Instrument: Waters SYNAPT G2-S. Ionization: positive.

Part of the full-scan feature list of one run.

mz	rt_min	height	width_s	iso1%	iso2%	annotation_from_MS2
380.093	1.79	2.9e3	21	-	-
295.126	1.79	2.7e3	17	-	-
178.050	1.79	2.5e3	32	-	-
213.074	1.79	2.5e3	17	-	-
348.069	1.85	3.7e5	12	-	-
197.067	1.85	2.7e5	17	-	-	1,7-dimethyluric acid, C7H8N4O3 [M+H]+
302.160	1.85	8.8e4	13	-	-
247.129	1.85	4.2e4	12	-	-
174.092	1.85	3.3e4	17	-	-
201.124	1.85	2.6e4	17	-	-
148.113	1.85	1.4e4	13	-	-
279.134	1.85	1.3e4	21	-	-
263.103	1.85	1.2e4	21	-	-
206.118	1.85	9.3e3	17	-	-
229.119	1.85	8.9e3	17	-	-
217.105	1.85	8.9e3	25	-	-
274.165	1.85	8.4e3	21	-	-
152.108	1.85	8.4e3	17	-	-
133.049	1.85	7.3e3	29	-	-
184.097	1.85	6.7e3	17	-	-
218.082	1.85	6.6e3	21	-	-
367.100	1.85	6.5e3	29	-	-
124.040	1.85	6.4e3	24	-	-
283.073	1.85	6.1e3	13	-	-
237.124	1.85	6.0e3	21	-	-
381.079	1.85	5.9e3	21	-	-
126.092	1.85	5.4e3	17	-	-
122.026	1.85	5.1e3	24	-	-
116.071	1.85	5.0e3	46	-	-
269.112	1.85	4.9e3	33	-	-
178.087	1.85	4.8e3	29	-	-
194.118	1.85	4.8e3	24	-	-
208.097	1.85	4.7e3	29	-	-
238.108	1.85	4.6e3	25	-	-
351.069	1.85	4.5e3	17	-	-
367.064	1.85	4.5e3	16	-	-
171.064	1.85	4.5e3	24	-	-
125.072	1.85	4.5e3	21	-	-
369.081	1.85	4.1e3	21	-	-
240.123	1.85	4.0e3	29	-	-
224.092	1.85	3.9e3	33	-	-
212.092	1.85	3.5e3	29	-	-
222.113	1.85	3.4e3	29	-	-
241.119	1.85	3.2e3	29	-	-
204.102	1.85	3.0e3	34	-	-
181.073	1.93	3.5e6	12	-	-	C7H9N4O2+
188.071	1.93	4.9e5	16	-	-
146.061	1.93	2.1e5	16	-	-
144.081	1.93	7.3e4	25	-	-
205.098	1.93	7.2e4	16	-	-
118.066	1.93	6.6e4	16	-	-
399.126	1.93	2.9e4	12	19	-
281.100	1.93	2.9e4	34	-	-
207.112	1.93	2.4e4	16	-	-
195.113	1.93	2.2e4	16	-	-
237.075	1.93	1.3e4	21	-	-
314.160	1.93	1.3e4	24	-	-
150.056	1.93	1.2e4	16	-	-
115.055	1.93	9.5e3	29	-	-
255.135	1.93	8.0e3	16	-	-
224.129	1.93	7.9e3	16	-	-
244.097	1.93	7.1e3	21	-	-
133.077	1.93	6.6e3	16	-	-
267.134	1.93	6.6e3	21	-	-
160.076	1.93	6.0e3	16	-	-
258.078	1.93	4.8e3	25	-	-
255.085	1.93	4.8e3	25	-	-
289.090	1.93	4.7e3	21	-	-
243.085	1.93	4.5e3	29	-	-
151.087	1.93	4.3e3	16	-	-
286.141	1.93	4.3e3	17	-	-
206.082	1.93	4.1e3	51	-	-
244.119	1.93	3.6e3	12	-	-
225.074	1.93	3.5e3	53	-	-
227.090	1.93	3.4e3	21	-	-
198.113	1.93	3.3e3	29	-	-
299.109	1.93	3.3e3	24	-	-
183.113	1.93	3.3e3	25	-	-
251.139	1.93	3.2e3	38	-	-
179.082	1.93	3.1e3	12	-	-
292.119	1.93	2.7e3	21	-	-
222.077	1.93	2.6e3	41	-	-
211.058	1.99	9.9e4	12	-	-
319.137	1.99	6.3e4	21	-	-
162.056	1.99	5.2e4	17	10	-
385.147	1.99	4.3e4	17	18	-
151.039	1.99	3.8e4	29	-	-
196.096	1.99	2.0e4	21	-	-
567.132	1.99	1.5e4	12	-	-
423.090	1.99	1.3e4	12	-	-
377.085	1.99	1.1e4	21	-	-
136.061	1.99	1.1e4	29	-	-
235.108	1.99	9.8e3	16	-	-
194.082	1.99	9.6e3	21	-	-
190.087	1.99	8.7e3	21	-	-
128.071	1.99	8.6e3	12	-	-
253.117	1.99	7.7e3	29	-	-
176.071	1.99	7.4e3	21	-	-
163.040	1.99	7.4e3	21	-	-
439.158	1.99	6.9e3	16	-	-
136.040	1.99	6.8e3	29	-	-
210.113	1.99	6.7e3	21	-	-
230.118	1.99	5.6e3	16	-	-
123.045	1.99	5.1e3	38	-	-
197.081	1.99	4.8e3	24	-	-
258.113	1.99	4.6e3	25	-	-
207.066	1.99	4.4e3	16	-	-
425.142	1.99	4.2e3	33	34	-
387.162	1.99	4.1e3	16	-	-
220.060	1.99	3.8e3	54	-	-
294.134	1.99	3.5e3	21	-	-
234.113	1.99	3.5e3	21	-	-
252.086	1.99	3.4e3	29	-	-
304.119	1.99	3.3e3	29	-	-
403.157	1.99	3.3e3	16	-	-
262.107	1.99	3.3e3	58	-	-
369.117	1.99	2.8e3	16	-	-
324.069	1.99	2.8e3	29	-	-
422.144	1.99	2.7e3	17	-	-
246.113	1.99	2.7e3	29	-	-
327.089	1.99	2.5e3	16	-	-
395.095	2.05	7.7e4	16	17	-
185.081	2.05	3.4e4	24	-	-
147.045	2.05	2.4e4	16	-	-
209.129	2.05	2.2e4	16	-	-
153.055	2.05	1.9e4	16	-	-
197.129	2.05	1.7e4	26	-	-
317.121	2.05	1.3e4	16	-	-
125.060	2.05	8.9e3	29	-	-
165.055	2.05	8.5e3	16	-	-
193.050	2.05	8.3e3	16	-	-
151.076	2.05	6.3e3	41	-	-
261.124	2.05	5.8e3	21	-	-
195.065	2.05	5.8e3	29	-	-
409.111	2.05	4.8e3	21	-	-
411.127	2.05	4.5e3	24	-	-
427.157	2.05	4.3e3	12	43	-
119.050	2.05	4.1e3	16	-	-
259.116	2.05	4.0e3	16	-	-
122.061	2.05	3.8e3	21	-	-
223.059	2.05	3.2e3	41	-	-
382.114	2.05	2.9e3	29	-	-
425.105	2.05	2.9e3	34	-	-
252.124	2.05	2.7e3	29	-	-
273.093	2.05	2.6e3	29	-	-
377.143	2.13	5.5e4	13	-	-
340.176	2.13	4.3e4	17	-	-
393.079	2.13	2.2e4	38	-	-
197.093	2.13	2.0e4	24	-	-
232.098	2.13	1.3e4	17	-	-
179.071	2.13	1.2e4	21	-	-
137.060	2.13	9.1e3	21	-	-
263.139	2.13	7.4e3	21	-	-
227.140	2.13	7.2e3	24	-	-
192.066	2.13	4.5e3	37	-	-
276.086	2.13	4.3e3	21	-	-
379.099	2.13	3.8e3	41	-	-
211.108	2.13	3.5e3	53	-	-
134.061	2.19	6.7e4	17	-	-
243.134	2.19	4.5e4	25	-	-
219.063	2.19	1.5e4	21	-	-
149.060	2.19	9.4e3	36	-	-
250.107	2.19	8.6e3	22	-	-
225.124	2.19	7.1e3	50	-	-
276.125	2.19	6.4e3	24	-	-
335.074	2.19	6.2e3	34	-	-
423.126	2.19	4.7e3	25	-	-
181.086	2.19	3.9e3	25	-	-
163.076	2.19	3.9e3	29	-	-
135.081	2.19	3.5e3	25	-	-
133.102	2.19	2.7e3	37	-	-
287.100	2.27	1.9e6	13	-	-	C13H16N2NaO4+
130.051	2.27	1.5e6	13	-	-
265.118	2.27	9.6e5	13	-	-	C13H16N2O4 [M+H]+
248.092	2.27	2.7e5	17	-	-	C13H14NO4+
136.076	2.27	2.1e5	17	-	-
129.067	2.27	1.9e5	25	-	-
247.108	2.27	1.6e5	22	-	-
147.077	2.27	1.0e5	17	-	-
118.066	2.27	9.8e4	13	-	-
219.113	2.27	4.7e4	25	-	-
220.097	2.27	3.5e4	13	-	-
105.034	2.27	2.9e4	13	-	-
145.029	2.27	1.9e4	17	-	-
267.122	2.27	1.3e4	17	-	-
284.093	2.27	6.6e3	29	-	-
117.034	2.27	5.5e3	21	-	-
186.056	2.27	3.5e3	33	-	-
164.071	2.27	3.2e3	51	-	-
292.158	2.33	1.1e5	21	-	-
283.115	2.33	7.2e4	25	-	-
241.105	2.33	1.7e4	37	-	-
397.109	2.33	1.2e4	17	-	-
383.131	2.33	1.1e4	25	26	-
105.071	2.33	9.8e3	17	-	-
342.191	2.33	9.3e3	24	-	-
229.105	2.33	6.5e3	17	-	-
274.069	2.33	5.9e3	21	-	-
549.121	2.33	5.9e3	33	-	-
326.195	2.33	5.9e3	21	-	-
